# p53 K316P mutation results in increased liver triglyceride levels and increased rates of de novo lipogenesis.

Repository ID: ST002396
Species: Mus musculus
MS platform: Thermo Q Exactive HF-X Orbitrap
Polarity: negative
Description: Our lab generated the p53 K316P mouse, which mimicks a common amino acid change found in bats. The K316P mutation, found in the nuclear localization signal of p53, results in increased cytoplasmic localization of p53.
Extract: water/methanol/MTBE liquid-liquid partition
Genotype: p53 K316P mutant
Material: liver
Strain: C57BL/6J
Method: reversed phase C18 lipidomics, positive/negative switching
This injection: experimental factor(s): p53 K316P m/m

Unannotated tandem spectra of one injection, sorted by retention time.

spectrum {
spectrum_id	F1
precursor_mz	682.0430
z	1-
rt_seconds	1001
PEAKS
{682.0362, 582} / {575.0415, 350} / {453.0328, 999} / {273.8147, 319} / {213.0154, 387} / {122.0769, 293}
{61.0121, 263} / {61.0089, 479}
}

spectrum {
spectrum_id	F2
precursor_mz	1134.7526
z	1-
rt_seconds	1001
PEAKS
{792.1051, 999} / {778.4702, 904} / {339.2506, 906} / {218.2927, 984} / {209.3470, 885} / {154.5495, 781}
{144.7118, 788} / {102.5325, 702} / {100.6083, 848}
}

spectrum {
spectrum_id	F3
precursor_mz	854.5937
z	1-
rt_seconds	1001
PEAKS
{385.3345, 622} / {303.2332, 595} / {218.7734, 594} / {138.0287, 552} / {120.1277, 536} / {65.0282, 519}
{61.0093, 999} / {61.0064, 846}
}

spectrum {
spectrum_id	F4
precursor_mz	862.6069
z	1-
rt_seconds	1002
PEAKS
{302.1953, 533} / {213.0141, 999} / {77.9091, 337} / {73.9972, 358}
}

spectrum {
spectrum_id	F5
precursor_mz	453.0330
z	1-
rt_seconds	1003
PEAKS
{453.0341, 999} / {302.2375, 126} / {255.2590, 59} / {213.0140, 448} / {173.1847, 61} / {143.0104, 260}
{98.8606, 63} / {61.0098, 84} / {61.0065, 135}
}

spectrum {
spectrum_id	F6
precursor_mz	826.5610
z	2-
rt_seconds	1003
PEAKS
{373.8660, 561} / {303.2315, 873} / {302.1924, 999} / {205.5454, 536} / {165.7617, 585} / {117.5174, 601}
{99.8574, 636} / {71.8272, 497} / {71.3035, 550} / {71.1322, 457} / {69.9673, 492} / {66.5961, 491}
{65.7466, 505} / {61.0051, 928}
}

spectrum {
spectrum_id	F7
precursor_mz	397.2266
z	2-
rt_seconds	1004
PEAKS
{397.2268, 999} / {376.9812, 95} / {289.8178, 89} / {217.3265, 346} / {165.8103, 86} / {138.2466, 90}
{138.0320, 82} / {96.9653, 85} / {96.9592, 467} / {95.9061, 92} / {79.8550, 85} / {64.2614, 84}
{60.7138, 141} / {51.3504, 115}
}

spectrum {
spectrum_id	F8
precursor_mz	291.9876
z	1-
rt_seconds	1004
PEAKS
{291.9871, 959} / {288.8608, 29} / {265.1020, 30} / {228.0250, 999} / {61.0074, 57}
}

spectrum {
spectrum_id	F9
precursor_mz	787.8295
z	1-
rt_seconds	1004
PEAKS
{263.8182, 542} / {96.0167, 545} / {61.0057, 999} / {58.9937, 536}
}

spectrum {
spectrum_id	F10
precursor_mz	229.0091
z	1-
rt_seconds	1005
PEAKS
{229.0091, 999}
}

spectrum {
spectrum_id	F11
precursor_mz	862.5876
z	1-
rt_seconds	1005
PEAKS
{761.3549, 840} / {635.7138, 737} / {302.1890, 896} / {213.0147, 999} / {76.0324, 679}
}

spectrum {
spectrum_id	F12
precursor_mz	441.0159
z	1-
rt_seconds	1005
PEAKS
{441.0157, 999} / {244.9943, 44} / {217.2150, 194} / {159.7983, 42} / {97.0758, 51} / {96.9591, 150}
}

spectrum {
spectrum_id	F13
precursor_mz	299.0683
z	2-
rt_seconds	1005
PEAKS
{299.0683, 572} / {278.9850, 540} / {257.0215, 999} / {253.2517, 72} / {238.9939, 74} / {232.9839, 58}
{218.9867, 58} / {217.2115, 213} / {213.0145, 78} / {210.2341, 57} / {202.0794, 53} / {199.8771, 52}
{182.9845, 49} / {128.8519, 44} / {80.8610, 43} / {74.1521, 47} / {60.7176, 86} / {54.0497, 42}
}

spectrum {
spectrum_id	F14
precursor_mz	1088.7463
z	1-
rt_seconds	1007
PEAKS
{1088.7377, 317} / {1079.2439, 310} / {893.6134, 471} / {310.2137, 301} / {299.2083, 325} / {256.2030, 649}
{197.1286, 999} / {186.1240, 305} / {155.0814, 794} / {143.1185, 592} / {106.9023, 286} / {92.9130, 295}
}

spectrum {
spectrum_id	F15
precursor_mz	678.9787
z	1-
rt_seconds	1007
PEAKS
{678.9758, 146} / {475.3654, 37} / {350.9364, 38} / {314.9863, 176} / {263.1435, 38} / {217.0378, 184}
{166.9917, 999} / {109.0860, 43}
}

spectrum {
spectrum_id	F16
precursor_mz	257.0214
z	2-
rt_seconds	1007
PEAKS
{273.4692, 93} / {236.9966, 162} / {228.9877, 158} / {216.9893, 351} / {213.0142, 999} / {163.6041, 83}
{160.2677, 78} / {147.5816, 82} / {111.3397, 72} / {108.2543, 73} / {61.0134, 189}
}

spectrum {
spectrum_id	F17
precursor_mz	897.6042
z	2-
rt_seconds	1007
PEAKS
{1370.4087, 255} / {679.4011, 279} / {422.8489, 198} / {312.2303, 234} / {302.2391, 447} / {227.2014, 999}
{209.1983, 221} / {189.4370, 210} / {185.5961, 194}
}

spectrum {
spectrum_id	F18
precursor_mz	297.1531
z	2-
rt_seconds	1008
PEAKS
{302.6812, 18} / {297.1530, 999} / {276.9906, 70} / {256.9843, 60} / {248.9952, 24} / {228.9882, 23}
{183.1379, 23} / {183.0112, 102} / {170.0716, 18} / {144.9636, 35} / {92.9270, 21} / {63.8041, 16}
{61.0147, 33}
}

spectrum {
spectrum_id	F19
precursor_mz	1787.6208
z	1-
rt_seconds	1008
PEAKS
{1130.3805, 479} / {766.5728, 497} / {541.4579, 999} / {497.4720, 592} / {377.3609, 459} / {224.6831, 438}
{158.1196, 380} / {131.3100, 426} / {122.8540, 407}
}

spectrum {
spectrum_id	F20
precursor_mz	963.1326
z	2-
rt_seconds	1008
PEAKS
{1100.6041, 417} / {707.7488, 319} / {601.2187, 336} / {302.1897, 999} / {262.6769, 285} / {227.2009, 849}
{210.0166, 840} / {198.7239, 285} / {196.5200, 317} / {183.5067, 274}
}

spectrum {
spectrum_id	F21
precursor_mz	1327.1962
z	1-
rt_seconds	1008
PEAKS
{1327.1866, 999} / {1282.3262, 705} / {1022.0795, 770} / {707.7830, 722} / {100.9762, 686}
}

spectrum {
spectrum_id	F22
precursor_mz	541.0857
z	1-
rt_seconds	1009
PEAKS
{497.0957, 999} / {257.0047, 58} / {215.1123, 46} / {215.0718, 112} / {213.0140, 784} / {195.0233, 102}
{180.7983, 29} / {144.9646, 34} / {61.0090, 40} / {61.0058, 48} / {60.9214, 33}
}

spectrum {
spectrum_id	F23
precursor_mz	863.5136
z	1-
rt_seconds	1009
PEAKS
{706.7165, 492} / {213.0138, 999} / {75.0392, 421}
}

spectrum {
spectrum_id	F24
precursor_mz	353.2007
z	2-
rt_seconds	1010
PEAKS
{353.2004, 999} / {332.9906, 25} / {312.9880, 35} / {292.9778, 22} / {279.4740, 27} / {266.9859, 39}
{218.9441, 70} / {177.7523, 23} / {173.2097, 24} / {160.6761, 27} / {150.6612, 24} / {122.9740, 27}
{116.4791, 26} / {101.7500, 22} / {96.9590, 356} / {77.7995, 22} / {59.8729, 25} / {56.6329, 30}
}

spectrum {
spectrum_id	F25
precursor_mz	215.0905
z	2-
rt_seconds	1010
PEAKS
{234.7981, 235} / {218.9474, 494} / {195.0056, 358} / {194.9870, 999} / {182.8621, 201} / {175.0008, 281}
{166.9922, 455} / {150.0939, 202} / {128.9948, 264} / {125.8724, 384} / {118.7944, 175} / {89.7135, 197}
{88.3957, 195} / {83.1901, 196} / {77.8257, 201} / {74.0010, 207} / {60.6551, 309}
}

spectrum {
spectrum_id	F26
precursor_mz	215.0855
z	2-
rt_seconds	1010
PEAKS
{218.9398, 364} / {218.9192, 246} / {195.0061, 445} / {194.9867, 999} / {182.8582, 275} / {166.9914, 599}
{153.1286, 232} / {146.1619, 183} / {128.9943, 302} / {125.8719, 362} / {121.1491, 169} / {97.2547, 177}
{83.0210, 175} / {79.5258, 193} / {60.6545, 215} / {58.0716, 204}
}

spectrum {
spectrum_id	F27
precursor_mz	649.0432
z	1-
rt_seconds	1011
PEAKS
{649.0414, 999} / {435.0237, 252} / {302.1957, 150} / {90.1106, 107} / {60.8866, 168}
}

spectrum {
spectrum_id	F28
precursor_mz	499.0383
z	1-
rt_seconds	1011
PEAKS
{453.0345, 647} / {214.9388, 999} / {213.0135, 155} / {60.9622, 180}
}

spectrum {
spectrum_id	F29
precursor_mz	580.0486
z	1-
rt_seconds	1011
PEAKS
{580.0485, 999} / {486.3409, 48} / {367.0368, 65} / {214.9337, 423} / {60.9600, 110}
}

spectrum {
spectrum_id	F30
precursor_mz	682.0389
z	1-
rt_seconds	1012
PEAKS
{682.0475, 523} / {618.8452, 241} / {453.0341, 999} / {353.1441, 249} / {331.2159, 255} / {213.0139, 340}
{61.0077, 612}
}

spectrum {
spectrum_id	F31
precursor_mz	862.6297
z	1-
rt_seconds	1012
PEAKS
{770.1394, 479} / {345.2882, 432} / {213.0141, 851} / {61.0128, 999}
}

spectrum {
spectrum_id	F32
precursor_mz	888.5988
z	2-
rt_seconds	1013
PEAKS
{1259.1274, 238} / {652.8929, 241} / {594.0280, 204} / {505.0216, 185} / {302.2382, 440} / {265.3673, 180}
{252.5870, 208} / {229.0397, 195} / {227.2014, 999} / {218.2544, 231} / {199.8252, 228} / {199.1705, 194}
}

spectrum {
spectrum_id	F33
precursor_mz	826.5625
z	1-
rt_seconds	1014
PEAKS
{730.0955, 480} / {302.2386, 807} / {120.8533, 389} / {61.0525, 532} / {61.0047, 999}
}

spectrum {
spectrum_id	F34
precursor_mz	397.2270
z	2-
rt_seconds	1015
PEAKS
{397.2261, 999} / {376.9830, 99} / {339.1987, 115} / {290.8150, 84} / {205.1636, 79} / {133.7335, 104}
{109.1089, 97} / {101.8578, 80} / {96.9588, 361} / {61.0175, 97} / {61.0147, 134} / {56.9489, 86}
{55.0072, 77}
}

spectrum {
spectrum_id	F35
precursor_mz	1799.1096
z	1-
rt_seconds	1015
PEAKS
{1684.4600, 421} / {1501.0796, 426} / {302.2463, 740} / {302.1450, 413} / {298.0410, 469} / {244.6301, 391}
{159.1993, 305} / {158.9243, 999}
}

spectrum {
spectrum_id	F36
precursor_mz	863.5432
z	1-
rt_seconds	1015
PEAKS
{740.9819, 594} / {435.0183, 566} / {412.0275, 617} / {213.0143, 999} / {207.8110, 539} / {65.9009, 533}
}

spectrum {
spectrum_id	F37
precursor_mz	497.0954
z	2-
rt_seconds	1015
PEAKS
{497.0959, 516} / {380.7404, 75} / {261.9520, 55} / {257.0052, 90} / {215.2935, 387} / {213.0141, 999}
{195.0237, 109} / {171.9832, 84} / {115.6570, 62} / {99.8592, 58} / {93.3640, 55} / {60.8806, 120}
}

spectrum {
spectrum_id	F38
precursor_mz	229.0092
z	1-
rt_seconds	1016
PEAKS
{229.0091, 999}
}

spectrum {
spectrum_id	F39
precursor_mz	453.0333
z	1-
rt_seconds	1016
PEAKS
{453.0338, 999} / {302.2367, 226} / {289.7259, 79} / {213.0132, 555} / {155.0354, 72} / {147.8510, 80}
{143.0106, 242} / {112.9844, 104} / {92.9950, 81} / {61.0134, 88}
}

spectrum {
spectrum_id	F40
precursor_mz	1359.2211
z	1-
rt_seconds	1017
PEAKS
{1111.4180, 999} / {1092.2595, 834} / {703.2806, 966} / {406.6630, 773} / {207.9849, 814}
}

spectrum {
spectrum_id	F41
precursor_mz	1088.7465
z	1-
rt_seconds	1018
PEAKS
{1088.7415, 395} / {508.3472, 400} / {366.8000, 295} / {302.1892, 465} / {299.2099, 350} / {197.1293, 999}
{186.1245, 530} / {165.7951, 275} / {155.0820, 756} / {143.1180, 682} / {101.0710, 314}
}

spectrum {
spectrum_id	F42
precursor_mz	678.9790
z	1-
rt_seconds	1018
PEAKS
{678.9800, 96} / {323.7915, 35} / {314.9878, 144} / {217.0385, 141} / {166.9918, 999} / {124.9880, 40}
{101.9022, 36} / {71.9661, 34} / {57.0011, 33} / {53.0289, 35}
}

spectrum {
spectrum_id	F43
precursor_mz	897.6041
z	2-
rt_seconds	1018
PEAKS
{1037.2201, 282} / {679.4026, 420} / {606.9666, 256} / {557.3125, 349} / {231.1789, 243} / {227.2007, 999}
{217.9456, 814} / {183.7014, 295} / {141.0026, 233} / {127.2906, 277}
}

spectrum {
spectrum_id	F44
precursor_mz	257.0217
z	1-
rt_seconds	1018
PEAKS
{257.0205, 469} / {236.9954, 156} / {228.9892, 134} / {217.9384, 278} / {216.9896, 226} / {213.0142, 999}
}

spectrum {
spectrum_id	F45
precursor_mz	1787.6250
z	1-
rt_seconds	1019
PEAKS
{1477.2037, 488} / {541.4634, 999} / {388.6253, 463} / {302.2401, 794} / {164.9506, 503}
}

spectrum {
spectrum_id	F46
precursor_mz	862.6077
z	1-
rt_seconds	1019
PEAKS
{539.4483, 259} / {217.2161, 999} / {213.0158, 286} / {104.9463, 275} / {100.9422, 238}
}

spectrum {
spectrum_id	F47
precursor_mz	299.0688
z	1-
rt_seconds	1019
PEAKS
{299.0688, 413} / {278.9853, 430} / {257.0220, 999} / {256.9935, 79} / {232.9845, 66} / {230.9890, 57}
{213.0142, 150} / {137.0522, 45} / {116.9947, 52}
}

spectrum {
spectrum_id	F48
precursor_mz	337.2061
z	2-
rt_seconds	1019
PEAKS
{337.2063, 999} / {316.9826, 169} / {302.1948, 36} / {287.1894, 35} / {266.9876, 65} / {216.6917, 61}
{216.6674, 100} / {166.7498, 33} / {165.9615, 36} / {126.8433, 35} / {106.9782, 38} / {102.3230, 34}
{96.9592, 333} / {85.0904, 33} / {60.7475, 72} / {57.7218, 34} / {55.0695, 31} / {53.9971, 36}
}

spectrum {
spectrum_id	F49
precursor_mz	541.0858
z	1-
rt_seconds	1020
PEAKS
{497.1788, 52} / {497.0964, 999} / {257.0037, 48} / {237.8346, 27} / {237.2707, 28} / {231.0235, 30}
{214.0190, 33} / {213.0143, 771} / {195.0235, 94} / {138.0286, 26}
}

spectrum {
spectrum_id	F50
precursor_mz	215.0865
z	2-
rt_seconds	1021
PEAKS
{197.1189, 186} / {194.9875, 999} / {182.8575, 137} / {166.9926, 662} / {151.0397, 132} / {130.2703, 143}
{128.9949, 261} / {125.8720, 155} / {116.9950, 155} / {103.7788, 124} / {89.9270, 121} / {88.1261, 130}
{60.8335, 298}
}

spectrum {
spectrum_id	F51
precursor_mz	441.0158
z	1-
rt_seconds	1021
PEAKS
{441.0167, 999} / {302.2382, 117} / {139.8876, 61} / {96.9589, 182} / {66.9345, 63} / {65.8911, 88}
{61.0152, 132} / {61.0118, 75}
}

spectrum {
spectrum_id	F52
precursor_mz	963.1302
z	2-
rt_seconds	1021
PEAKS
{1573.9325, 449} / {903.1275, 404} / {726.9266, 400} / {654.5248, 396} / {302.1870, 508} / {273.3892, 324}
{264.2478, 407} / {227.2009, 999} / {210.0163, 755} / {146.1805, 348}
}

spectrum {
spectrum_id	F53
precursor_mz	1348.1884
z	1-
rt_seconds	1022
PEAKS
{1243.5122, 847} / {1069.7156, 670} / {713.4261, 999} / {461.6443, 704} / {240.6396, 598}
}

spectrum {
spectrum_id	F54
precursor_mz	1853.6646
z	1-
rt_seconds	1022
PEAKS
{815.3174, 474} / {769.5635, 513} / {312.0872, 464} / {304.1545, 570} / {302.1869, 999} / {246.4263, 494}
}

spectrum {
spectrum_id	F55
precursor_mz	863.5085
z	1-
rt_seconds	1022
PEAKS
{324.2497, 583} / {214.9798, 620} / {213.0145, 834} / {196.8404, 604} / {61.0083, 999}
}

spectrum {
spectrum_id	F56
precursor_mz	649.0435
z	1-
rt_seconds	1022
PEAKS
{649.0433, 999} / {607.7061, 118} / {579.7749, 118} / {536.1959, 139} / {519.7396, 127} / {443.1569, 141}
{435.0196, 238} / {324.0970, 130} / {150.8805, 122} / {126.8884, 116} / {61.0045, 275}
}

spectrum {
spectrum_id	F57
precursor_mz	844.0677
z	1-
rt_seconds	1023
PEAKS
{302.1923, 999} / {166.3324, 416} / {104.4592, 599} / {96.3557, 425} / {61.0097, 579} / {61.0068, 637}
}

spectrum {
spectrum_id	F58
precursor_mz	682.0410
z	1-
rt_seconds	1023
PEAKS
{682.0418, 747} / {513.7013, 268} / {458.8625, 253} / {453.0326, 999} / {376.1990, 270} / {325.2833, 267}
{213.0138, 519} / {97.0408, 269} / {76.9805, 309} / {61.0074, 490} / {51.9636, 226}
}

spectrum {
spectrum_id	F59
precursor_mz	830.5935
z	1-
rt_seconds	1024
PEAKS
{693.9612, 560} / {356.3635, 537} / {331.2240, 569} / {171.9759, 542} / {108.1406, 457} / {61.0053, 999}
}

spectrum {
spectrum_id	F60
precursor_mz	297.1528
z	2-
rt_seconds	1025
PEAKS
{297.1528, 999} / {276.9882, 89} / {256.9843, 64} / {256.0252, 20} / {254.7079, 17} / {248.9982, 19}
{228.9900, 19} / {227.7055, 16} / {217.2504, 28} / {217.2260, 51} / {184.0179, 18} / {183.0115, 88}
{170.7561, 16} / {144.9656, 19} / {84.7774, 15} / {73.5822, 15} / {61.5571, 16} / {60.7154, 31}
}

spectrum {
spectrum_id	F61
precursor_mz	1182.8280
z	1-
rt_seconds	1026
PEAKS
{1178.5344, 762} / {713.3074, 904} / {346.2556, 657} / {204.0687, 690} / {197.1288, 999} / {155.0815, 765}
}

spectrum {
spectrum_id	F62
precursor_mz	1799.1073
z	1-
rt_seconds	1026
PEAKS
{1799.1272, 776} / {1032.9987, 388} / {1025.6404, 407} / {302.1891, 999} / {168.3605, 384} / {158.9251, 782}
{137.8775, 413} / {137.0884, 341} / {128.2925, 331}
}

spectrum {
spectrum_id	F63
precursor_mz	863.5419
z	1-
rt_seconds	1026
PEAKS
{821.9083, 415} / {213.0144, 867} / {160.1246, 402} / {61.0093, 999}
}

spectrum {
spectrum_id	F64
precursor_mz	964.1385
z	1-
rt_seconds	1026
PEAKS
{760.8690, 265} / {642.6664, 247} / {537.5568, 253} / {313.7006, 266} / {287.9645, 300} / {276.1631, 246}
{238.0583, 251} / {236.9507, 222} / {227.2010, 318} / {113.8698, 225} / {104.0108, 267} / {96.9684, 318}
{78.9579, 999}
}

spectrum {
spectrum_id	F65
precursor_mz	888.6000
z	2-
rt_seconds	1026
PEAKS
{888.6004, 388} / {876.3492, 310} / {854.7467, 287} / {756.0944, 365} / {347.4136, 313} / {244.7602, 254}
{227.2015, 999} / {166.1487, 237} / {131.2344, 242}
}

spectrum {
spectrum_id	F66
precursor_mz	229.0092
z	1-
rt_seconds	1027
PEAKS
{229.0090, 999}
}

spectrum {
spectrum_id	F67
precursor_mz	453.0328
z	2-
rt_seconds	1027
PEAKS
{453.0346, 999} / {302.1882, 88} / {257.0237, 71} / {239.0109, 122} / {215.5861, 401} / {215.5607, 145}
{213.0140, 564} / {143.0105, 224} / {125.2547, 77} / {118.3764, 77} / {112.9846, 132} / {60.8431, 141}
{57.2671, 80} / {55.8923, 70}
}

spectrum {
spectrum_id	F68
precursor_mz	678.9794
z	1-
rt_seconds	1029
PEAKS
{678.9756, 149} / {429.9494, 36} / {314.9857, 151} / {217.0267, 96} / {166.9920, 999} / {55.0511, 35}
}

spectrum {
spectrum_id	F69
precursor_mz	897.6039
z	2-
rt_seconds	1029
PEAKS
{784.0073, 357} / {670.3995, 274} / {415.8018, 223} / {368.0440, 220} / {322.2958, 231} / {263.3788, 249}
{227.2024, 999} / {216.9046, 783} / {199.1707, 286} / {172.5139, 185} / {168.5524, 208}
}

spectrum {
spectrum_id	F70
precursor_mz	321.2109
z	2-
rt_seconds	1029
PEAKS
{321.2108, 999} / {300.9916, 105} / {280.9822, 31} / {272.9960, 28} / {254.9865, 74} / {248.8443, 26}
{216.8952, 79} / {206.9478, 26} / {126.2733, 27} / {104.1248, 22} / {103.7516, 23} / {99.9390, 24}
{96.9591, 445} / {90.4329, 23} / {90.4264, 23} / {77.4011, 22} / {70.0548, 25}
}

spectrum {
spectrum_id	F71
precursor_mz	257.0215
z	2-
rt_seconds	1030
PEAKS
{269.7627, 83} / {257.0212, 499} / {243.5464, 95} / {239.5852, 89} / {236.9953, 119} / {228.9899, 127}
{217.2129, 379} / {216.9888, 272} / {213.0142, 999} / {62.5629, 68} / {60.7198, 119} / {59.2289, 77}
{58.8533, 69} / {56.2741, 72} / {53.0640, 65}
}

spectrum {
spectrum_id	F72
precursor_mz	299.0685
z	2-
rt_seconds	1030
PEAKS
{314.8632, 61} / {299.0676, 493} / {278.9840, 513} / {257.0493, 88} / {257.0213, 999} / {253.2542, 64}
{238.9924, 58} / {232.9846, 61} / {218.9869, 48} / {217.2170, 63} / {217.1929, 105} / {190.6235, 43}
{112.9853, 48} / {78.8316, 49} / {60.7172, 80}
}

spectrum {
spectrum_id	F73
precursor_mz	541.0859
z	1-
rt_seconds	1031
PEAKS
{514.3530, 34} / {497.1793, 49} / {497.0957, 999} / {357.1966, 29} / {269.0672, 31} / {257.0041, 42}
{231.0251, 32} / {213.0141, 750} / {212.9922, 52} / {197.0861, 28} / {195.0230, 105}
}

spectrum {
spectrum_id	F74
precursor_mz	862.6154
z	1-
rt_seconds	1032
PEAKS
{794.3037, 675} / {538.6824, 521} / {333.3232, 501} / {315.8268, 521} / {279.7733, 602} / {218.9404, 964}
{213.0152, 999} / {182.9428, 523} / {80.9239, 538}
}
